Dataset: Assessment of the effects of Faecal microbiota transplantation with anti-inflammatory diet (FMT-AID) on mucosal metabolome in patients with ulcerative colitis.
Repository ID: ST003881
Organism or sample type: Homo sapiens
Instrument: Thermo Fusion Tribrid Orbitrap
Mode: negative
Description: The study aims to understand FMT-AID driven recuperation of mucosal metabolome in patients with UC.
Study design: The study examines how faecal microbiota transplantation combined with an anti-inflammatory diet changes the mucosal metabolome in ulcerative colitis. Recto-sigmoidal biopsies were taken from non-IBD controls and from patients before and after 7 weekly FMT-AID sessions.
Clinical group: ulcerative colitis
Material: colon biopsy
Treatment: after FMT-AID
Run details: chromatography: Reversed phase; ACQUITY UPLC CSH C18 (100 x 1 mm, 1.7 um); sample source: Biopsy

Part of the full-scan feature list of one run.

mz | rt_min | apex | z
328.0595 | 1.32 | 3.2e4 | -
328.9221 | 1.32 | 3.0e4 | -
134.8918 | 1.35 | 4.7e4 | -
259.0327 | 1.35 | 3.1e4 | -
225.8290 | 1.35 | 3.0e4 | -
257.0075 | 1.35 | 2.5e4 | -
138.9148 | 1.35 | 2.1e4 | -
358.9487 | 1.38 | 2.5e5 | -
427.0521 | 1.38 | 2.2e5 | -
294.9996 | 1.38 | 1.3e5 | -
188.8663 | 1.38 | 1.1e5 | -
362.9760 | 1.38 | 8.6e4 | -
249.0556 | 1.38 | 8.5e4 | -
197.0323 | 1.38 | 8.0e4 | -
89.0262 | 1.38 | 7.7e4 | -
377.0597 | 1.38 | 5.6e4 | -
234.8205 | 1.38 | 4.0e4 | -
208.8671 | 1.38 | 3.8e4 | -
196.8435 | 1.38 | 3.5e4 | -
341.7943 | 1.38 | 2.7e4 | -
378.9724 | 1.38 | 2.3e4 | -
190.8636 | 1.38 | 2.1e4 | -
197.8287 | 1.38 | 2.0e4 | -
266.9470 | 1.41 | 1.7e5 | -
264.9894 | 1.41 | 1.2e5 | -
335.0504 | 1.41 | 1.1e5 | -
286.9806 | 1.41 | 8.4e4 | -
152.9960 | 1.41 | 7.3e4 | -
419.8654 | 1.41 | 6.9e4 | -
459.0687 | 1.41 | 6.7e4 | -
328.9382 | 1.41 | 6.3e4 | -
212.8873 | 1.41 | 6.0e4 | -
383.8883 | 1.41 | 5.7e4 | -
168.0183 | 1.41 | 5.7e4 | -
202.9980 | 1.41 | 5.6e4 | -
359.0492 | 1.41 | 5.5e4 | -
200.9332 | 1.41 | 5.1e4 | -
337.0203 | 1.41 | 5.0e4 | -
206.8704 | 1.41 | 4.7e4 | -
397.0413 | 1.41 | 4.3e4 | -
346.1265 | 1.41 | 4.2e4 | -
443.0470 | 1.41 | 3.3e4 | -
246.0469 | 1.41 | 3.2e4 | -
466.0159 | 1.41 | 3.2e4 | -
421.0067 | 1.41 | 2.7e4 | -
388.8931 | 1.41 | 2.6e4 | -
386.8966 | 1.41 | 2.6e4 | -
231.8636 | 1.41 | 2.1e4 | -
224.9802 | 1.44 | 1.1e5 | -
421.8622 | 1.44 | 6.3e4 | -
367.0672 | 1.44 | 4.7e4 | -
226.8401 | 1.44 | 3.6e4 | -
436.9414 | 1.44 | 3.2e4 | -
190.8620 | 1.44 | 3.0e4 | -
346.9926 | 1.44 | 2.9e4 | -
118.9485 | 1.44 | 2.9e4 | -
216.8991 | 1.44 | 2.8e4 | -
514.0858 | 1.44 | 2.8e4 | -
230.9446 | 1.44 | 2.4e4 | -
374.9409 | 1.44 | 2.4e4 | -
199.7993 | 1.47 | 1.8e5 | -
199.8004 | 1.47 | 1.6e5 | -
318.9791 | 1.47 | 1.3e5 | -
201.7965 | 1.47 | 3.7e4 | -
201.7975 | 1.47 | 3.2e4 | -
226.9772 | 1.47 | 3.1e4 | -
214.8845 | 1.47 | 3.1e4 | -
240.9754 | 1.47 | 2.9e4 | -
204.9889 | 1.47 | 2.3e4 | -
310.9949 | 1.47 | 2.3e4 | -
332.9561 | 1.47 | 2.1e4 | -
382.0326 | 1.47 | 2.1e4 | -
217.0832 | 1.47 | 2.0e4 | -
193.8580 | 1.47 | 1.8e4 | -
329.8333 | 1.47 | 1.8e4 | -
197.8149 | 1.50 | 1.9e5 | -
243.0281 | 1.50 | 9.6e4 | -
286.9714 | 1.50 | 9.1e4 | -
233.0085 | 1.50 | 6.2e4 | -
254.1171 | 1.50 | 4.3e4 | -
236.8879 | 1.50 | 3.6e4 | -
399.9756 | 1.50 | 3.4e4 | -
362.9872 | 1.50 | 3.2e4 | -
318.9975 | 1.50 | 3.0e4 | -
80.9168 | 1.50 | 2.9e4 | -
288.9684 | 1.50 | 2.9e4 | -
231.0164 | 1.50 | 2.5e4 | -
136.0282 | 1.53 | 2.4e5 | -
234.9569 | 1.53 | 2.1e5 | -
166.8351 | 1.53 | 1.7e5 | -
300.0406 | 1.53 | 1.4e5 | -
185.0222 | 1.53 | 1.2e5 | -
92.0254 | 1.53 | 1.2e5 | -
116.9514 | 1.53 | 9.8e4 | -
272.0008 | 1.53 | 9.1e4 | -
96.9222 | 1.53 | 8.2e4 | -
138.9334 | 1.53 | 7.3e4 | -
226.9499 | 1.53 | 6.6e4 | -
252.9463 | 1.53 | 6.2e4 | -
199.8119 | 1.53 | 5.9e4 | -
298.9638 | 1.53 | 4.7e4 | -
217.0138 | 1.53 | 4.5e4 | -
445.9824 | 1.53 | 3.8e4 | -
360.0058 | 1.53 | 3.6e4 | -
163.8397 | 1.53 | 3.4e4 | -
78.9188 | 1.53 | 3.2e4 | -
140.9305 | 1.53 | 3.2e4 | -
247.0244 | 1.53 | 2.9e4 | -
172.0050 | 1.53 | 2.8e4 | -
303.0027 | 1.53 | 2.8e4 | -
305.9025 | 1.53 | 2.6e4 | -
428.0389 | 1.53 | 2.5e4 | -
348.9265 | 1.53 | 2.4e4 | -
506.8988 | 1.53 | 2.4e4 | -
293.8566 | 1.53 | 2.2e4 | -
235.8505 | 1.53 | 2.2e4 | -
358.8375 | 1.53 | 2.0e4 | -
153.8715 | 1.53 | 2.0e4 | -
288.9231 | 1.56 | 1.6e5 | -
135.0344 | 1.56 | 1.2e5 | -
140.0119 | 1.56 | 9.3e4 | -
250.9492 | 1.56 | 7.5e4 | -
256.9970 | 1.56 | 7.3e4 | -
146.8669 | 1.56 | 7.0e4 | -
358.0090 | 1.56 | 5.9e4 | -
297.8706 | 1.56 | 5.8e4 | -
295.8736 | 1.56 | 5.4e4 | -
181.0369 | 1.56 | 4.8e4 | -
294.0299 | 1.56 | 4.6e4 | -
192.9904 | 1.56 | 4.3e4 | -
108.9020 | 1.56 | 3.7e4 | -
156.9160 | 1.56 | 3.0e4 | -
148.8639 | 1.56 | 2.7e4 | -
347.0538 | 1.56 | 2.4e4 | -
508.8960 | 1.56 | 2.1e4 | -
273.9669 | 1.56 | 2.0e4 | -
156.0304 | 1.56 | 1.6e4 | -
286.9260 | 1.59 | 1.6e5 | -
168.9440 | 1.59 | 8.2e4 | -
168.8322 | 1.59 | 6.9e4 | -
144.8698 | 1.59 | 6.2e4 | -
161.8424 | 1.59 | 5.9e4 | -
290.9201 | 1.59 | 5.0e4 | -
146.9620 | 1.59 | 4.4e4 | -
159.8453 | 1.59 | 4.2e4 | -
198.6358 | 1.59 | 3.8e4 | -
210.9109 | 1.59 | 3.4e4 | -
185.0570 | 1.59 | 3.0e4 | -
170.9412 | 1.59 | 3.0e4 | -
110.8991 | 1.59 | 2.5e4 | -
130.8894 | 1.59 | 2.5e4 | -
126.9051 | 1.59 | 2.3e4 | -
212.8779 | 1.59 | 1.8e4 | -
288.1209 | 1.62 | 2.2e5 | 1
154.8986 | 1.62 | 1.5e5 | -
404.0156 | 1.62 | 1.3e5 | -
156.8957 | 1.62 | 1.0e5 | -
406.0129 | 1.62 | 3.7e4 | -
176.8845 | 1.62 | 3.4e4 | -
114.0197 | 1.62 | 3.0e4 | -
140.9181 | 1.62 | 2.9e4 | -
180.8596 | 1.62 | 2.6e4 | -
254.9812 | 1.62 | 2.4e4 | -
213.8723 | 1.62 | 2.3e4 | -
178.8589 | 1.62 | 2.1e4 | -
215.1043 | 1.62 | 2.1e4 | -
209.0667 | 1.62 | 2.0e4 | -
134.8979 | 1.62 | 2.0e4 | -
456.0733 | 1.62 | 1.7e4 | -
222.7985 | 1.62 | 1.6e4 | -
195.8076 | 1.65 | 2.6e5 | -
241.7585 | 1.65 | 1.4e5 | -
243.7558 | 1.65 | 9.5e4 | -
198.6364 | 1.65 | 4.8e4 | 3
152.8838 | 1.65 | 4.7e4 | -
199.8151 | 1.65 | 4.0e4 | -
195.0014 | 1.65 | 3.8e4 | -
245.7529 | 1.65 | 3.0e4 | -
172.8714 | 1.65 | 2.7e4 | -
473.9297 | 1.65 | 2.2e4 | -
172.8449 | 1.65 | 1.9e4 | -
404.6563 | 1.65 | 1.9e4 | -
220.8013 | 1.65 | 1.7e4 | -
211.0492 | 1.65 | 1.6e4 | -
195.8068 | 1.68 | 2.5e5 | -
166.8363 | 1.68 | 1.6e5 | -
239.7609 | 1.68 | 8.8e4 | -
211.8744 | 1.68 | 3.6e4 | -
195.8237 | 1.68 | 3.6e4 | -
138.9210 | 1.68 | 3.0e4 | -
613.1420 | 1.68 | 2.9e4 | -
154.9189 | 1.71 | 9.7e4 | -
197.8166 | 1.71 | 8.3e4 | -
199.8134 | 1.71 | 4.1e4 | -
128.0315 | 1.71 | 4.1e4 | -
231.9996 | 1.71 | 3.5e4 | -
258.9942 | 1.71 | 2.9e4 | -
260.7680 | 1.71 | 2.8e4 | -
444.0246 | 1.71 | 2.5e4 | -
320.7024 | 1.71 | 2.3e4 | -
